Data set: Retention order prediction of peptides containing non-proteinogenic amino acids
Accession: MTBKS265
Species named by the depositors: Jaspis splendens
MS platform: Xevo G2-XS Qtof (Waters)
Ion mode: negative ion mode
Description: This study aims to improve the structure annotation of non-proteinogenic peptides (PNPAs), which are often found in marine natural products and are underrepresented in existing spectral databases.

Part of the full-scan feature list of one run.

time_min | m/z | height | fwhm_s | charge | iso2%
7.26 | 401.099 | 3.1e2 | 2 | - | -
7.26 | 431.104 | 2.9e2 | 1 | - | -
7.27 | 297.154 | 3.8e2 | 1 | - | -
7.27 | 239.068 | 4.5e2 | 2 | - | -
7.28 | 243.163 | 4.8e2 | 2 | - | -
7.30 | 297.149 | 2.6e2 | 3 | - | -
7.31 | 505.104 | 2.4e2 | 1 | - | -
7.32 | 100.934 | 4.4e2 | 3 | - | -
7.32 | 431.108 | 3.6e2 | 1 | - | -
7.32 | 475.119 | 3.6e2 | 1 | - | -
7.32 | 505.114 | 3.9e2 | 2 | - | -
7.33 | 476.113 | 2.4e2 | 1 | - | -
7.33 | 255.065 | 6.1e2 | 1 | - | -
7.33 | 509.142 | 3.8e2 | 1 | - | -
7.33 | 100.934 | 4.0e2 | 4 | - | -
7.34 | 505.122 | 3.6e2 | 1 | - | -
7.34 | 475.104 | 5.0e2 | 4 | - | -
7.34 | 297.152 | 4.1e2 | 1 | - | -
7.34 | 201.150 | 5.0e2 | 1 | - | -
7.34 | 431.098 | 3.3e2 | 1 | - | -
7.35 | 116.937 | 3.7e2 | 1 | - | -
7.35 | 201.152 | 5.5e2 | 2 | - | -
7.35 | 297.159 | 3.8e2 | 1 | - | -
7.38 | 431.101 | 3.5e2 | 1 | - | -
7.38 | 215.170 | 3.1e2 | 1 | - | -
7.39 | 299.041 | 3.2e2 | 2 | - | -
7.39 | 100.933 | 3.2e2 | 1 | - | -
7.39 | 239.076 | 2.8e2 | 1 | - | -
7.40 | 297.154 | 3.9e2 | 3 | - | -
7.40 | 685.150 | 3.2e2 | 1 | - | -
7.42 | 683.138 | 3.3e2 | 3 | - | -
7.43 | 685.156 | 6.3e2 | 1 | - | -
7.43 | 686.174 | 2.6e2 | 1 | - | -
7.43 | 100.932 | 4.7e2 | 2 | - | -
7.44 | 537.143 | 2.6e2 | 1 | - | -
7.44 | 297.157 | 4.0e2 | 0 | - | -
7.44 | 299.055 | 2.4e2 | 1 | - | -
7.45 | 683.149 | 3.3e2 | 1 | - | -
7.45 | 686.157 | 3.1e2 | 1 | - | -
7.45 | 297.149 | 3.4e2 | 1 | - | -
